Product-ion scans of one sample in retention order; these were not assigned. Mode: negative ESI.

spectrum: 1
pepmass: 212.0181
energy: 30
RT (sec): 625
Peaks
> 92.0494   30
> 136.0427   23
> 141.0005   29
> 146.0965   44
> 148.1121   100
> 156.0115   23

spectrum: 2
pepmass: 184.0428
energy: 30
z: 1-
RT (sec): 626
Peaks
> 76.9687   6
> 78.9844   1
> 94.9795   3
> 116.0343   1
> 148.0210   1
> 166.0320   12
> 182.0264   2
> 184.0428   100

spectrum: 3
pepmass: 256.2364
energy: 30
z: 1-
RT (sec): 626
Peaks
> 166.0325   3
> 184.0429   22
> 217.9411   1
> 217.9613   2
> 256.2364   100

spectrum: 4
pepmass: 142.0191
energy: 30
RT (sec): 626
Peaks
> 94.3595   100

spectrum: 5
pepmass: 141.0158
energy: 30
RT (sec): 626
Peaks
> 83.7510   90
> 100.0737   88
> 109.7210   100

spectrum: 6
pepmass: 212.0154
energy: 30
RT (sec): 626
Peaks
> 92.0493   27
> 134.0270   6
> 136.0426   24
> 141.0004   30
> 146.0965   44
> 148.1121   100
> 156.0115   20

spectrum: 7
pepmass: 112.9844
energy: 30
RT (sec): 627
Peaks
> 74.9132   89
> 81.1227   92
> 103.2710   96
> 105.2224   100

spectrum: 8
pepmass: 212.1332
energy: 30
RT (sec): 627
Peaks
> 92.0493   35
> 136.0426   27
> 141.0003   35
> 146.0966   48
> 148.1121   100
> 156.0117   21

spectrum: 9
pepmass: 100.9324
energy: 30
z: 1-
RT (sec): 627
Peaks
> 99.9246   61
> 100.9122   1
> 100.9323   100

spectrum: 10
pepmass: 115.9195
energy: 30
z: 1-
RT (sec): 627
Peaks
> 89.0132   15
> 99.9244   33
> 115.9195   100

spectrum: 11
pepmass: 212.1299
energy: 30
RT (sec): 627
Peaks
> 92.0493   27
> 136.0428   21
> 141.0006   30
> 146.0965   49
> 148.1122   100
> 156.0117   19

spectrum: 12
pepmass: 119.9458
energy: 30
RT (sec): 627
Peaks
> 90.9961   79
> 119.9463   100

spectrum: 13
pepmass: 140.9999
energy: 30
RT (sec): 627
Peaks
> 82.8852   81
> 85.8692   73
> 88.0747   100
> 90.0526   98
> 92.9433   72
> 95.9963   84
> 96.1133   92
> 98.0071   78
> 100.9946   84
> 103.0382   81
> 106.8729   87
> 124.1294   82
> 126.9396   100

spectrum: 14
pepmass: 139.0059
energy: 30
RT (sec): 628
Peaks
> 96.9590   100
> 139.0059   43

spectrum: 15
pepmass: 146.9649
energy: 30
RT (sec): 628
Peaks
> 110.6299   96
> 114.9229   72
> 136.1738   100

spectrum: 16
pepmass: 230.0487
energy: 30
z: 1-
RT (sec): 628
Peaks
> 80.1136   27
> 100.8890   24
> 143.9471   25
> 184.0430   100

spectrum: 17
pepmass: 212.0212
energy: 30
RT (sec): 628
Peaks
> 92.0493   31
> 136.0425   23
> 141.0005   31
> 146.0965   47
> 148.1121   100
> 156.0115   22

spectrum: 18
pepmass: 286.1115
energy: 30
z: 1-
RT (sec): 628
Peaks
> 126.0482   15
> 184.0428   100
> 220.7505   30
> 226.0888   22

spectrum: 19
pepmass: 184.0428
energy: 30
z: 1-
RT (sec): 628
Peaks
> 76.9687   5
> 78.9842   1
> 94.9793   3
> 113.9248   1
> 166.0322   13
> 182.0269   2
> 184.0427   100

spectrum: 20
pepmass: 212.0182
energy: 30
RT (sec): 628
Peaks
> 92.0493   25
> 136.0426   22
> 141.0005   30
> 146.0965   47
> 148.1122   100
> 156.0117   19

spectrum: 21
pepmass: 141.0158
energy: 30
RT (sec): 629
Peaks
> 70.5996   88
> 88.5508   83
> 92.7444   78
> 138.4657   100

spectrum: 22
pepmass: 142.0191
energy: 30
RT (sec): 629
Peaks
> 83.3656   84
> 83.9908   100
> 90.4600   85

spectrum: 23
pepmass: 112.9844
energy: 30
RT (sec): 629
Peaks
> 71.4092   100
> 81.7504   90
> 90.9415   79

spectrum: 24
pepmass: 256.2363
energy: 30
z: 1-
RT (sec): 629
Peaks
> 122.8345   1
> 166.0320   2
> 184.0430   19
> 220.7423   1
> 256.2363   100

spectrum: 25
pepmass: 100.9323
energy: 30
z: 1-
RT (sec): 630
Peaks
> 83.0430   1
> 100.9323   100

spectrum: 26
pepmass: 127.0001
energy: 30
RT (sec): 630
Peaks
> 70.7726   91
> 74.7522   84
> 89.5860   100
> 108.3224   89

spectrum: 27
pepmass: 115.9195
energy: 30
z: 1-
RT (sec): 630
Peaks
> 89.0135   23
> 99.9247   22
> 115.9196   100

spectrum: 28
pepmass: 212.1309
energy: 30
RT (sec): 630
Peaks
> 92.0493   30
> 136.0427   22
> 141.0004   32
> 146.0966   44
> 148.1122   100
> 156.0115   17

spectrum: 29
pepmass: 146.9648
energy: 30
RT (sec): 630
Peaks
> 71.9545   93
> 119.3482   100

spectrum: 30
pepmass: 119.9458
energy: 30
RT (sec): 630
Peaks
> 70.7092   98
> 88.7424   93
> 108.5876   100

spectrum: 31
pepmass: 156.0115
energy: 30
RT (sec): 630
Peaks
> 88.0027   3
> 92.0493   37
> 129.0445   2
> 140.8325   1
> 156.0115   100

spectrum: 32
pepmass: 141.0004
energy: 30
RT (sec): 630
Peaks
> 77.9118   100
> 106.4976   90
> 106.5836   88

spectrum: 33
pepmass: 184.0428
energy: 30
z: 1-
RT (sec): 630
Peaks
> 76.9686   6
> 94.9793   3
> 157.0506   1
> 164.0172   1
> 166.0321   13
> 182.0267   2
> 184.0428   100

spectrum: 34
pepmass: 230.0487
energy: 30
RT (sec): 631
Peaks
> 74.3812   18
> 92.0747   17
> 108.2809   20
> 134.4385   20
> 135.3631   16
> 184.0426   78
> 203.9724   29
> 215.5521   100

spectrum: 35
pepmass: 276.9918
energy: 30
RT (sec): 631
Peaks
> 112.9845   63
> 127.0002   100
> 127.0365   6
> 127.0565   4
> 141.0164   6
> 220.7444   5
> 260.0562   4

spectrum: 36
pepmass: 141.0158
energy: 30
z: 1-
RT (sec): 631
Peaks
> 74.9229   81
> 78.0345   71
> 79.0585   77
> 81.9551   68
> 82.9015   78
> 85.0367   89
> 104.9068   83
> 105.1346   77
> 105.9079   78
> 107.0925   66
> 115.1193   82
> 122.9542   99
> 128.9379   100
> 141.0181   70

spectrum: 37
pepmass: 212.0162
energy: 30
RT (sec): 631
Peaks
> 92.0493   28
> 134.0269   6
> 136.0428   21
> 141.0006   31
> 146.0965   43
> 148.1122   100
> 156.0115   20
> 212.0131   7

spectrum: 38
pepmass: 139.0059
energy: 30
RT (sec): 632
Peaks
> 96.9588   100
> 139.0059   28

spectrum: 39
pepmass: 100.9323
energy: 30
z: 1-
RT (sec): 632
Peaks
> 99.9246   58
> 100.9324   100

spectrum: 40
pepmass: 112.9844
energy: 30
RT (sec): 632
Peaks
> 72.0600   100
> 72.0649   78
> 76.0292   88
> 79.9005   84
> 83.1141   86
> 85.1223   89
> 101.9150   92
> 105.0734   72
> 109.0541   86
> 109.8603   76

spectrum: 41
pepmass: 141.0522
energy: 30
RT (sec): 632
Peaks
> 75.0944   88
> 77.0638   80
> 77.9093   92
> 87.9675   97
> 88.0021   88
> 92.9426   85
> 94.9434   84
> 102.8955   100
> 105.9462   79
> 114.0090   91
> 126.9661   94

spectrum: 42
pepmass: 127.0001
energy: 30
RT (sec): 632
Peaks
> 75.0394   80
> 80.0160   84
> 83.0202   94
> 87.0076   88
> 93.0781   93
> 94.0528   89
> 95.1030   79
> 96.8790   85
> 101.1122   91
> 101.9111   90
> 107.1206   100
> 113.1121   81
> 114.0906   91
> 117.8372   93
> 123.0298   95

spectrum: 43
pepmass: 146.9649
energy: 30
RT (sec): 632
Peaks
> 135.5992   100
> 137.2510   72

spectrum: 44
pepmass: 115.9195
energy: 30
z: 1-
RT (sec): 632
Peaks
> 83.0016   8
> 88.9558   8
> 89.0132   35
> 99.9248   17
> 115.9194   100

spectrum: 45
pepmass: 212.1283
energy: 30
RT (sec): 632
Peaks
> 92.0494   30
> 136.0427   21
> 141.0004   32
> 146.0964   43
> 148.1122   100
> 156.0114   19

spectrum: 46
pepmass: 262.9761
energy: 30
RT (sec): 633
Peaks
> 74.0613   4
> 112.9845   100
> 127.0004   33
> 164.2131   3
> 218.8816   3
> 219.2161   7
> 245.0099   4

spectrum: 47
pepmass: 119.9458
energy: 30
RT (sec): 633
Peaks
> 113.1432   98
> 114.6214   99
> 115.4576   100

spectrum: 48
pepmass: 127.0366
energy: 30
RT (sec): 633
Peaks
> 89.0371   100
> 112.0327   94
> 120.9278   87

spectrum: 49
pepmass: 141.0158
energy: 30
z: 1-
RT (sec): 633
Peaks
> 81.2428   89
> 86.4723   86
> 119.6612   100
> 137.8760   91
> 138.3557   90

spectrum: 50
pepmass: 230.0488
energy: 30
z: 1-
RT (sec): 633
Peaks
> 81.0864   24
> 165.0812   25
> 184.0431   56
> 215.7804   100
> 215.8018   32

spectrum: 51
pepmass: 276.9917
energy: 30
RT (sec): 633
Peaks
> 112.9844   60
> 116.9272   4
> 127.0002   100
> 127.0367   5
> 128.1019   3
> 141.0164   5
> 211.8280   3

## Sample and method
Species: Homo sapiens
Instrument: Thermo Q Exactive HF hybrid Orbitrap
Preparation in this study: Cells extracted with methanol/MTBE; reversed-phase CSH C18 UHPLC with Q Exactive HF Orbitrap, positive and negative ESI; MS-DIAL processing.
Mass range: lowmz
Material: iPSC-derived cardiomyocytes
Time: 12 days
Method: reversed phase C18, negative mode
Genotype: HADHA mutant
Treatment: fatty acid supplementation
Study: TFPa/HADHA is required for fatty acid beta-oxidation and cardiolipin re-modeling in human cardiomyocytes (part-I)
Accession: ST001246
